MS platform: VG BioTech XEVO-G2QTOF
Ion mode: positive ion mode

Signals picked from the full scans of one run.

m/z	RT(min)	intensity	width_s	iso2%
1258.403	5.13	6.1e2	1	62
1259.355	5.13	4.9e2	1	-
626.175	5.14	4.8e2	1	-
343.282	5.14	9.3e2	2	-
663.109	5.14	6.0e2	2	-
209.153	5.14	4.4e2	2	-
523.348	5.15	8.1e2	2	-
372.185	5.15	5.7e2	2	-
528.186	5.15	5.5e2	1	-
343.286	5.15	5.5e2	1	-
307.262	5.15	1.1e3	1	-
685.408	5.15	4.4e2	2	-
362.095	5.15	5.2e2	1	-
1133.339	5.15	4.4e2	1	-
1116.315	5.15	4.8e2	2	-
609.153	5.15	1.0e3	2	-
642.185	5.16	1.2e3	3	-
511.188	5.16	1.4e3	3	-
564.199	5.16	8.9e2	3	-
663.115	5.16	5.9e2	3	-
650.174	5.16	5.0e2	3	-
646.262	5.16	6.0e2	1	-
591.141	5.16	4.5e2	1	-
1018.358	5.16	8.3e2	2	-
1017.325	5.16	5.3e2	1	-
1115.315	5.17	7.5e2	2	-
537.210	5.17	1.1e3	1	-
163.039	5.17	6.2e2	12	-
463.178	5.17	6.2e2	1	-
590.142	5.17	8.0e2	4	-
463.172	5.17	6.6e2	1	-
609.164	5.18	5.1e2	1	-
362.098	5.18	4.9e2	0	-
511.184	5.18	1.0e3	1	-
537.218	5.18	9.8e2	3	-
307.264	5.18	4.9e2	2	-
690.221	5.18	4.6e2	1	-
158.961	5.18	6.5e2	6	-
634.225	5.19	1.0e3	1	-
449.106	5.19	6.8e2	5	-
315.139	5.19	9.3e2	1	-
818.277	5.19	4.6e2	4	-
538.215	5.19	4.6e2	1	-
563.186	5.20	1.1e3	2	-
439.282	5.20	8.6e2	3	-
630.271	5.20	4.3e2	2	-
492.178	5.20	6.9e2	3	-
111.020	5.20	5.3e2	3	-
818.290	5.20	4.9e2	2	-
610.150	5.22	6.2e2	2	-
493.179	5.23	1.0e3	2	-
1017.356	5.23	8.6e2	3	39
158.962	5.23	5.2e2	3	-
663.120	5.23	5.2e2	1	-
314.132	5.23	4.2e2	1	-
625.162	5.24	5.2e2	1	-
529.215	5.24	4.8e2	1	-
706.217	5.24	5.5e2	0	-
625.169	5.24	4.4e2	3	-
465.203	5.24	7.4e2	1	-
323.258	5.24	5.2e2	3	-
492.169	5.24	4.5e2	1	-
449.106	5.24	4.2e2	2	-
1117.344	5.24	7.8e2	1	-
627.180	5.24	6.5e2	2	-
1139.352	5.24	5.7e2	0	-
484.211	5.24	5.3e2	1	-
453.335	5.24	4.9e2	2	-
1117.326	5.25	8.5e2	2	-
647.267	5.25	5.3e2	1	-
612.164	5.25	5.3e2	2	-
530.208	5.25	5.3e2	1	-
634.300	5.25	4.7e2	1	-
1118.330	5.26	4.7e2	1	-
608.144	5.26	7.4e2	1	-
495.197	5.26	6.8e2	1	-
573.140	5.26	6.5e2	1	-
691.211	5.26	4.9e2	1	-
475.174	5.27	7.2e2	1	-
1217.293	5.27	6.6e2	1	-
1119.353	5.27	1.1e3	1	-
1140.368	5.27	9.9e2	2	-
762.261	5.27	7.5e2	1	-
177.054	5.27	5.2e2	1	-
637.306	5.27	4.8e2	1	-
345.159	5.27	5.2e2	1	-
1117.337	5.27	4.6e2	1	-
484.206	5.27	1.4e3	4	-
1218.325	5.27	1.2e3	1	-
691.227	5.27	5.7e2	1	-
449.101	5.27	4.8e2	1	-
491.166	5.27	7.8e2	2	-
495.203	5.27	4.6e2	1	-
646.263	5.27	6.2e2	1	-
1217.309	5.28	1.4e3	1	-
513.212	5.28	6.9e2	1	-
632.181	5.28	7.3e2	4	-
449.190	5.28	6.5e2	1	-
1039.382	5.28	5.3e2	2	-
1219.319	5.28	4.9e2	2	-
177.055	5.28	4.3e2	2	-
530.217	5.29	4.4e2	2	-
510.180	5.29	1.4e3	1	-
747.131	5.29	4.2e2	1	-
1140.383	5.29	7.4e2	1	-
449.204	5.29	5.8e2	1	-
573.148	5.29	9.5e2	2	-
761.254	5.29	8.3e2	1	-
1039.398	5.29	7.1e2	2	-
1218.308	5.30	7.7e2	2	-
467.206	5.30	4.9e2	1	-
636.334	5.30	4.6e2	1	-
1140.364	5.30	1.2e3	1	-
646.259	5.30	4.7e2	1	-
467.168	5.30	7.8e2	1	-
530.198	5.30	4.3e2	1	-
692.240	5.30	8.1e2	2	-
449.197	5.30	5.7e2	1	-
1120.357	5.31	7.8e2	2	-
475.178	5.31	6.9e2	3	-
371.206	5.31	6.2e2	1	-
627.282	5.31	8.1e2	1	-
573.137	5.31	6.6e2	1	-
1140.347	5.31	6.4e2	1	-
631.277	5.31	5.1e2	0	-
690.232	5.31	4.6e2	1	-
594.153	5.31	1.4e3	2	-
467.173	5.31	5.8e2	1	-
371.211	5.32	4.9e2	2	-
692.253	5.32	5.7e2	1	-
513.200	5.32	5.6e2	1	-
627.293	5.32	4.4e2	1	-
1120.344	5.32	5.2e2	1	-
1217.355	5.32	4.7e2	1	-
534.259	5.32	6.6e2	3	-
371.201	5.32	6.3e2	1	-
747.140	5.32	4.9e2	1	-
534.267	5.32	7.1e2	3	-
573.132	5.32	4.3e2	1	-
611.208	5.33	5.9e2	1	-
247.169	5.33	4.4e2	1	-
631.267	5.33	1.1e3	1	-
1139.385	5.33	8.8e2	1	-
552.237	5.33	8.3e2	1	-
613.258	5.33	4.5e2	2	-
737.331	5.33	1.4e3	1	-
612.263	5.33	1.3e3	1	-
491.168	5.33	4.8e2	2	-
610.716	5.33	8.4e2	2	-
125.059	5.34	5.3e2	3	-
435.251	5.34	4.3e2	3	-
276.625	5.34	7.6e2	2	-
632.290	5.34	6.6e2	2	-
454.267	5.34	5.9e2	2	-
202.118	5.34	4.3e2	1	-
431.220	5.34	4.3e2	2	-
552.242	5.34	1.2e3	2	-
612.272	5.35	1.1e3	1	-
428.188	5.35	8.9e2	2	-
202.115	5.35	5.1e2	2	-
611.179	5.35	1.0e3	1	-
647.257	5.35	4.5e2	1	-
163.038	5.35	6.2e2	1	-
441.296	5.35	5.1e2	1	-
655.179	5.35	4.4e2	2	-
610.186	5.36	9.7e2	1	-
612.255	5.36	7.3e2	1	-
632.278	5.36	5.5e2	2	-
631.287	5.36	8.7e2	1	-
494.183	5.36	7.6e2	1	-
650.192	5.36	5.3e2	2	-
454.260	5.36	5.2e2	1	-
650.210	5.36	4.3e2	1	-
593.150	5.36	1.4e3	1	-
628.274	5.36	1.2e3	1	-
453.255	5.36	8.2e2	1	-
465.219	5.36	7.6e2	1	-
646.266	5.37	1.3e3	2	-
610.174	5.37	1.3e3	1	-
453.274	5.37	7.3e2	1	-
655.191	5.37	7.3e2	2	-
629.268	5.37	6.7e2	1	-
441.305	5.37	7.1e2	1	-
465.227	5.37	6.2e2	3	-
227.162	5.37	4.4e2	2	-
737.335	5.38	7.9e2	1	-
629.264	5.38	6.3e2	1	-
613.195	5.38	5.1e2	1	-
227.165	5.38	5.0e2	2	-
595.189	5.38	4.8e2	1	-
110.020	5.38	4.5e2	1	-
673.227	5.38	4.2e2	1	-
566.210	5.38	1.3e3	1	-
553.258	5.39	8.3e2	1	-
691.235	5.39	6.3e2	1	-
579.193	5.39	4.3e2	1	-
566.225	5.39	1.1e3	1	13
628.256	5.40	8.0e2	1	-
493.179	5.40	7.3e2	1	-
158.962	5.40	6.8e2	4	-
449.109	5.40	6.3e2	5	-
111.020	5.40	7.6e2	3	-
287.056	5.40	1.2e3	3	-
613.198	5.41	4.8e2	1	-
495.221	5.41	4.2e2	1	-
641.199	5.42	9.8e2	2	-
609.173	5.42	6.0e2	1	-
579.187	5.43	5.5e2	3	-
678.261	5.43	1.1e3	2	-
541.237	5.43	4.8e2	1	-
656.219	5.43	4.7e2	2	-
514.233	5.43	8.6e2	3	-
1151.335	5.43	5.3e2	0	-
568.222	5.43	8.2e2	1	-
541.223	5.43	7.3e2	1	-
627.179	5.44	6.8e2	1	-
609.164	5.44	4.9e2	1	-
593.176	5.44	1.2e3	2	-
641.194	5.44	8.0e2	1	-
512.233	5.44	6.4e2	4	-
495.211	5.44	7.8e2	1	-
1165.382	5.44	9.4e2	1	35
678.253	5.45	6.7e2	0	-
568.205	5.45	4.7e2	1	-
499.187	5.45	4.4e2	1	-
579.195	5.45	4.4e2	1	-
1154.369	5.45	4.9e2	2	-
607.144	5.46	1.0e3	3	-
1165.375	5.46	8.9e2	1	-
667.185	5.46	1.1e3	2	-
466.266	5.46	9.8e2	1	-
263.163	5.46	5.0e2	3	-
594.175	5.46	4.6e2	1	-
137.132	5.46	7.8e2	3	-
1251.339	5.46	6.4e2	1	-
593.166	5.46	1.1e3	3	-
487.192	5.46	4.3e2	1	-
1053.366	5.47	1.1e3	1	-
667.195	5.47	9.6e2	1	-
1053.375	5.47	1.4e3	4	-
499.196	5.47	1.3e3	3	-
449.104	5.47	4.6e2	3	-
263.167	5.47	6.0e2	2	-
466.265	5.47	5.4e2	1	-
634.301	5.48	4.9e2	1	-
1252.309	5.48	6.5e2	3	-
547.207	5.48	1.2e3	5	-
690.230	5.48	7.0e2	2	-
163.037	5.48	4.3e2	1	-
1290.335	5.48	6.7e2	1	-
209.154	5.48	5.3e2	3	-
1251.303	5.49	1.4e3	1	-
586.228	5.49	7.5e2	2	-
530.202	5.49	7.1e2	2	-
1133.330	5.49	5.5e2	2	-
1054.391	5.49	8.3e2	1	-
668.193	5.49	4.6e2	3	-
763.126	5.49	4.5e2	1	-
163.039	5.49	7.2e2	3	-
513.218	5.49	4.6e2	1	-
674.226	5.49	1.1e3	2	-
1071.383	5.49	1.0e3	4	-
667.190	5.50	1.1e3	1	-
1133.346	5.50	4.8e2	2	-
511.193	5.50	1.4e3	3	-
608.162	5.50	8.8e2	1	-
249.185	5.50	7.8e2	3	-
481.192	5.50	6.7e2	1	-
1171.368	5.50	8.7e2	3	-
1053.407	5.50	5.8e2	2	-
674.231	5.50	9.9e2	1	-
1054.372	5.50	8.9e2	4	-
547.219	5.50	7.8e2	1	-
609.158	5.51	8.8e2	1	-
1252.326	5.51	4.9e2	1	-
511.188	5.51	1.1e3	1	-
569.221	5.51	6.6e2	1	-
1072.382	5.51	7.1e2	3	-
609.139	5.51	4.5e2	2	-
674.220	5.51	5.0e2	2	-
667.180	5.52	9.8e2	1	-
1290.313	5.52	4.3e2	2	-
512.197	5.52	4.4e2	1	-
586.234	5.52	6.1e2	1	-
1290.337	5.52	4.6e2	1	-
621.206	5.52	4.9e2	3	-
1071.399	5.53	6.1e2	1	-
526.266	5.53	5.3e2	1	-
628.158	5.53	5.0e2	3	-
1133.341	5.53	4.9e2	1	-
1170.390	5.53	4.5e2	1	-
1251.344	5.54	6.2e2	1	-
511.190	5.54	6.0e2	2	-
763.122	5.54	4.6e2	1	-
547.218	5.54	5.9e2	1	-
621.196	5.54	5.1e2	2	-
634.305	5.54	4.9e2	2	-
1250.282	5.54	5.8e2	1	-
481.183	5.54	4.6e2	3	-
481.226	5.55	7.9e2	1	-
639.187	5.55	5.0e2	1	-
259.206	5.55	8.8e2	3	-
547.197	5.55	5.2e2	1	-
609.150	5.55	5.6e2	2	-
639.204	5.55	5.0e2	2	-
608.137	5.56	7.3e2	1	-
763.135	5.56	5.6e2	4	-
1252.315	5.56	4.3e2	2	-
1250.323	5.56	8.2e2	2	-
565.220	5.56	7.9e2	1	-
449.111	5.56	4.8e2	2	-
586.230	5.57	4.6e2	2	-
547.207	5.57	8.7e2	1	-
763.141	5.57	4.5e2	1	-
565.211	5.57	7.6e2	1	-
673.224	5.57	8.5e2	2	-
449.104	5.57	5.8e2	1	-
568.222	5.58	5.9e2	1	-
639.196	5.58	4.7e2	1	-
673.203	5.58	4.5e2	2	-
526.277	5.59	6.4e2	1	-
666.190	5.60	9.4e2	1	-
158.964	5.60	7.7e2	1	-
499.196	5.60	5.0e2	1	-
491.182	5.60	4.4e2	1	-
627.156	5.60	5.8e2	0	-
565.203	5.60	4.7e2	1	-
625.256	5.60	5.3e2	2	-
602.284	5.60	4.3e2	1	-
449.113	5.61	6.4e2	2	-
491.168	5.61	4.9e2	2	-
677.226	5.61	4.2e2	1	-
545.207	5.62	1.0e3	1	-
545.218	5.62	5.5e2	1	-
602.289	5.62	4.9e2	1	-
657.223	5.63	4.6e2	2	-
181.123	5.63	7.8e2	2	-
719.288	5.63	4.4e2	1	-
712.187	5.63	6.3e2	1	-
626.160	5.63	5.8e2	1	-
656.220	5.64	1.3e3	3	-
511.194	5.64	7.1e2	3	-
545.199	5.64	5.4e2	1	-
677.228	5.64	5.3e2	1	-
529.205	5.64	4.2e2	0	-
528.189	5.65	6.7e2	1	-
545.208	5.65	4.7e2	2	-
1290.499	5.65	8.1e2	3	-
1290.832	5.65	5.8e2	2	-
511.198	5.66	8.5e2	1	-
967.626	5.66	5.7e2	1	-
1289.833	5.66	1.2e3	2	-
1289.518	5.66	6.1e2	2	-
307.266	5.66	4.5e2	1	-
1289.161	5.67	4.8e2	2	-
1290.169	5.67	1.0e3	3	-
967.377	5.67	4.3e2	1	-
1289.474	5.67	5.4e2	1	-
588.275	5.68	6.3e2	1	-
544.219	5.68	5.4e2	1	-
675.226	5.68	9.0e2	1	-
1289.503	5.68	7.9e2	1	-
499.197	5.68	6.1e2	2	-
449.113	5.68	4.5e2	2	-
539.192	5.69	5.9e2	1	-
1290.836	5.69	4.8e2	1	-
621.171	5.69	4.8e2	2	-
704.254	5.69	9.6e2	2	-
492.180	5.69	5.9e2	2	-
463.179	5.69	5.6e2	1	-
455.276	5.69	4.4e2	3	-
646.258	5.70	5.5e2	1	-
525.281	5.70	4.9e2	2	-
525.264	5.70	5.0e2	3	-
621.163	5.70	5.8e2	1	-
449.110	5.70	5.4e2	4	-
620.307	5.70	4.2e2	2	-
619.320	5.70	5.3e2	1	-
544.212	5.70	6.6e2	2	-
674.223	5.70	5.8e2	1	-
279.645	5.70	5.5e2	3	-
704.283	5.70	4.4e2	1	-
565.150	5.71	7.2e2	2	-
463.173	5.71	6.7e2	1	-
545.218	5.71	5.0e2	2	-
618.314	5.71	1.3e3	3	-
539.186	5.71	4.6e2	1	-
529.194	5.71	8.0e2	3	-
511.180	5.71	8.3e2	2	-
333.086	5.71	4.7e2	1	-
495.203	5.71	4.8e2	3	-
646.268	5.72	1.4e3	3	-
300.652	5.72	5.8e2	3	-
639.184	5.72	4.4e2	4	-
492.177	5.72	5.3e2	2	-
621.172	5.72	4.3e2	2	-
495.197	5.72	6.3e2	2	-
606.241	5.74	5.3e2	3	-
158.961	5.74	9.4e2	4	-
504.213	5.74	5.9e2	3	-
